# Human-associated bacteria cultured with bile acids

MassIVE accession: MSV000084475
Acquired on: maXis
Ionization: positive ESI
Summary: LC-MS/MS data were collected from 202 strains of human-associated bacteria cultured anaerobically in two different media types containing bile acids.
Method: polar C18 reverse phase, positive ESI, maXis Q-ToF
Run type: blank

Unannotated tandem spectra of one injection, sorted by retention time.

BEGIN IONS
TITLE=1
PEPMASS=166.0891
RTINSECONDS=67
84.9608 100
120.0816 67
103.0561 30
109.0786 8
101.9935 7
138.9657 7
95.0480 6
117.0719 6
124.0895 6
102.9695 6
149.0597 6
123.0929 5
104.0322 5
91.0561 4
116.9676 4
164.1054 3
END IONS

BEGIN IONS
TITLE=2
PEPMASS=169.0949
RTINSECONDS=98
84.9604 100
127.0464 12
123.0809 10
100.0227 8
79.0470 8
90.9042 8
81.0467 8
79.9415 7
104.9602 7
126.9497 7
118.9225 7
85.9631 6
130.0079 6
106.9530 6
130.9706 6
96.9370 5
121.0836 5
120.9549 4
END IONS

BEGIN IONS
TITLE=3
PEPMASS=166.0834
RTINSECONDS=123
84.9603 100
103.0555 29
120.0795 10
80.0623 9
102.9724 8
125.9896 7
149.0003 7
125.0462 7
125.9712 7
91.0529 7
77.9418 6
86.9665 6
146.0207 5
79.0524 5
96.0000 4
END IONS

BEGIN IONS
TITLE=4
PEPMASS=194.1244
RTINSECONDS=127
135.0446 100
107.0497 29
84.9577 15
92.0603 12
163.0857 12
89.0374 10
109.9601 8
134.9447 8
179.0826 8
168.9227 7
108.0536 7
117.9377 6
151.9728 6
90.9011 6
END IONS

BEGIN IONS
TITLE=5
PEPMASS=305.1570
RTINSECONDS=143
305.1597 100
84.9613 23
137.1049 10
173.9453 9
184.9589 9
208.1470 8
221.0321 8
213.9249 8
84.0823 7
292.9094 7
130.8896 7
228.1571 7
286.0255 7
220.9238 7
276.8922 7
128.9621 7
263.9086 7
266.8787 7
118.0413 6
270.8908 6
191.9029 5
292.8416 5
END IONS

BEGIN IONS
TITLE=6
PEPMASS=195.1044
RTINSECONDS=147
135.0451 100
107.0501 43
124.1191 11
160.9139 10
105.0464 9
87.0459 8
98.9733 8
101.9537 8
151.9146 8
92.9031 8
164.9829 8
154.0745 8
152.9252 7
131.0001 7
84.9617 6
150.8951 6
98.0581 6
131.9524 6
136.0452 6
167.9830 4
END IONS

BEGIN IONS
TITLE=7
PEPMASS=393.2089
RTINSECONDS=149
393.2094 100
302.9451 11
276.9850 10
335.9024 9
162.9196 8
243.9117 8
202.8921 8
335.9290 8
222.9897 8
364.8527 7
186.9020 7
216.9233 7
270.8408 7
312.9523 7
216.9779 6
296.0119 6
194.9025 6
368.8446 6
188.9088 6
198.9341 6
255.9854 6
83.0501 6
133.9670 5
295.8476 5
150.9343 4
267.0745 4
142.0179 4
END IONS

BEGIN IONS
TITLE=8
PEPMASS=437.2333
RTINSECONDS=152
437.2372 100
84.9620 22
286.8798 13
218.8801 11
250.9931 11
322.9167 11
334.8795 11
234.1223 11
290.0012 10
268.9658 10
328.9035 10
129.0571 10
130.0406 10
223.1478 9
147.1138 9
251.8428 9
150.8997 9
218.9432 9
160.9227 9
401.9985 9
288.0097 8
343.0428 8
373.1297 8
380.8615 8
302.0915 8
206.9715 8
336.8288 8
342.1384 8
END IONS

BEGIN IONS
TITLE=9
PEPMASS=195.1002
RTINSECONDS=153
135.0462 100
107.0504 55
136.0456 13
84.9602 9
140.9476 7
124.1113 6
137.0657 6
170.9623 6
171.9689 5
141.0236 5
112.0113 5
151.0304 4
END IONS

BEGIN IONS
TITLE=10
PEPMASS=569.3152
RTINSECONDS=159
569.3125 100
254.9502 14
266.0346 14
343.1867 13
529.2165 13
152.8915 13
528.5467 12
452.7788 12
406.8069 11
251.0233 11
455.0411 11
344.0766 10
387.8669 10
339.9200 9
508.7503 9
479.0995 9
527.7770 9
298.8698 8
355.0054 8
291.0055 7
436.8833 7
472.7659 7
345.7569 6
507.7472 6
283.8412 5
END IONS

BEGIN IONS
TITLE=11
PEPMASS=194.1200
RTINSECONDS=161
135.0446 100
107.0508 52
194.1195 18
170.9274 16
155.9814 16
105.0675 12
148.9663 11
188.0145 11
86.9482 11
133.9071 10
137.0498 10
149.1123 10
108.0523 10
144.0340 9
158.9289 9
END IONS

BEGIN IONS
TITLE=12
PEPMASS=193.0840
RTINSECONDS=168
107.0508 100
135.0443 72
136.0480 16
91.0566 12
147.0924 9
170.9680 7
180.0029 7
108.0555 7
126.1141 6
108.9358 6
183.9144 5
105.0734 5
149.1033 5
133.0799 5
149.9052 5
100.9511 5
106.0714 4
132.9337 4
115.9619 3
END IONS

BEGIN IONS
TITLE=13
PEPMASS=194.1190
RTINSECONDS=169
135.0450 100
107.0504 74
84.9596 11
108.0556 8
143.9531 7
107.9289 6
98.0619 6
116.0016 5
135.1048 5
170.9652 5
136.9538 5
150.9670 4
118.0746 4
152.0818 4
97.9944 4
108.0885 4
93.9464 4
147.0760 4
154.9490 4
100.9939 3
169.9477 3
END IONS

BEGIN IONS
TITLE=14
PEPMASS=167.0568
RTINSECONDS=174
84.9607 100
103.0559 27
120.0795 19
93.0699 11
102.9713 11
139.9609 10
120.9838 10
85.0159 8
79.0553 8
148.0427 7
110.9733 7
126.9507 6
153.0246 6
92.0610 5
115.0555 5
86.9636 4
150.9655 4
85.0026 3
155.0248 3
END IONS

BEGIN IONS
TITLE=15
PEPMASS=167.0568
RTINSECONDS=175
84.9608 100
151.0255 14
120.0810 12
102.9720 8
103.9933 6
124.0850 5
127.0094 5
163.0347 5
124.0174 5
118.9431 5
101.9398 4
132.0672 4
137.1081 4
105.8618 3
85.9659 3
105.0459 3
END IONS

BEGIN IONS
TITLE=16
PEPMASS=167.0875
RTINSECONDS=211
84.9601 100
102.9711 16
120.0777 13
91.0564 9
124.0903 8
86.9650 7
103.0625 7
120.0993 7
124.0333 6
115.0449 6
120.9789 5
98.9853 5
142.9778 4
END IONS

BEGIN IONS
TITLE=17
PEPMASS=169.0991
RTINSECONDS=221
84.9616 100
102.9689 12
97.9942 10
140.0065 10
112.9682 8
153.0322 8
100.0317 7
88.9520 6
109.0771 6
132.9041 6
END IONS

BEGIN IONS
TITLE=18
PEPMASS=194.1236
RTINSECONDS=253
135.0461 100
107.0493 61
194.1206 25
84.9606 11
141.9452 10
150.0419 7
134.9002 7
136.0478 6
137.9694 6
140.9169 6
168.9309 6
134.9385 6
77.0305 5
108.0538 5
132.0833 5
175.1253 5
87.0461 4
END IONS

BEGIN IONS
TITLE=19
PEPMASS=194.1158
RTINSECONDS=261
135.0449 100
107.0511 31
136.0538 10
85.9644 6
136.0788 6
162.9488 5
109.0502 5
158.9276 5
100.0759 4
181.0160 4
105.0424 4
148.0088 4
152.9539 4
170.9016 3
END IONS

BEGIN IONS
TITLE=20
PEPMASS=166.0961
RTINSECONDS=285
84.9598 100
102.9715 12
120.0802 11
107.0620 8
104.0552 7
129.0233 7
103.0550 5
END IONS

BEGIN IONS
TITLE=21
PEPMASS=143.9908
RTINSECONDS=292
84.9605 100
91.0546 20
122.0194 20
78.9977 20
104.0081 14
124.0159 14
117.0589 9
80.9936 9
118.0671 7
102.9702 7
88.9946 7
83.9314 5
120.9818 5
97.0065 5
82.9917 5
101.9489 4
126.0297 4
97.9734 3
116.0043 3
100.9906 3
111.9391 3
123.0544 3
125.0446 3
123.0221 3
END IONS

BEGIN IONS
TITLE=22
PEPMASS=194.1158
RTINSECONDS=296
135.0451 100
107.0509 40
117.8982 11
194.1186 10
111.0264 9
136.0471 6
77.0430 5
108.0515 5
121.0001 5
138.0195 4
151.0494 4
175.1499 4
118.9470 4
END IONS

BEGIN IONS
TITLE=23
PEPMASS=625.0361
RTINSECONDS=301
622.0280 100
540.0078 18
623.0331 18
558.0177 7
477.9904 4
393.9717 4
475.9961 3
END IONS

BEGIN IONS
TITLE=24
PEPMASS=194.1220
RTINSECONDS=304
135.0448 100
107.0463 33
136.0459 15
77.0407 13
144.0882 13
158.0911 11
80.9947 9
160.9933 8
165.0659 8
82.0659 7
98.9870 7
98.0596 6
164.0649 6
177.0267 6
99.0016 6
148.9415 6
110.0122 5
END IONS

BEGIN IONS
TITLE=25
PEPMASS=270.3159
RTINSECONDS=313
186.2220 100
270.3175 87
187.2263 23
102.1273 14
84.9600 13
178.9385 13
188.9157 12
211.1443 9
140.9167 9
224.9776 9
247.0484 9
114.1245 8
114.9206 8
144.9294 8
190.0000 8
140.9802 7
204.9600 7
254.2505 7
226.0845 7
158.9289 7
127.8643 6
135.1187 5
143.1349 5
END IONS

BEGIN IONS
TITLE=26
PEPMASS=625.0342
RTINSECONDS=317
622.0289 100
623.0280 16
540.0052 12
475.9964 4
558.0204 4
477.9887 3
END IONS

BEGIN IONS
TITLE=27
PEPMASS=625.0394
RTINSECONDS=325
622.0294 100
623.0313 19
540.0095 14
558.0139 6
477.9895 6
475.9962 4
541.0148 4
331.9542 4
455.9850 3
END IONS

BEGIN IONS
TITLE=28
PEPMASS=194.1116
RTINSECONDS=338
135.0458 100
107.0472 39
107.0747 8
179.0833 7
137.0621 6
112.0049 6
155.0864 6
95.0510 6
108.0534 5
113.9376 5
149.0629 5
139.0410 4
79.0523 4
111.0963 4
122.0710 4
125.0755 4
118.0403 4
137.1509 3
END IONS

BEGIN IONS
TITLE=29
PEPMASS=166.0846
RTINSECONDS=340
84.9604 100
120.0834 22
124.0879 16
83.0606 11
103.0555 7
121.0893 6
115.9780 5
124.0179 5
125.9951 5
91.0548 5
132.0483 5
85.9640 4
130.8909 4
149.1090 4
END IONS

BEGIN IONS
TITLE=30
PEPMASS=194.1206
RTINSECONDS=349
135.0452 100
107.0497 54
194.1197 13
151.0654 11
105.0719 8
84.9611 8
137.1225 8
149.9149 8
149.0954 6
152.0695 5
175.1235 5
150.1151 4
192.1408 4
END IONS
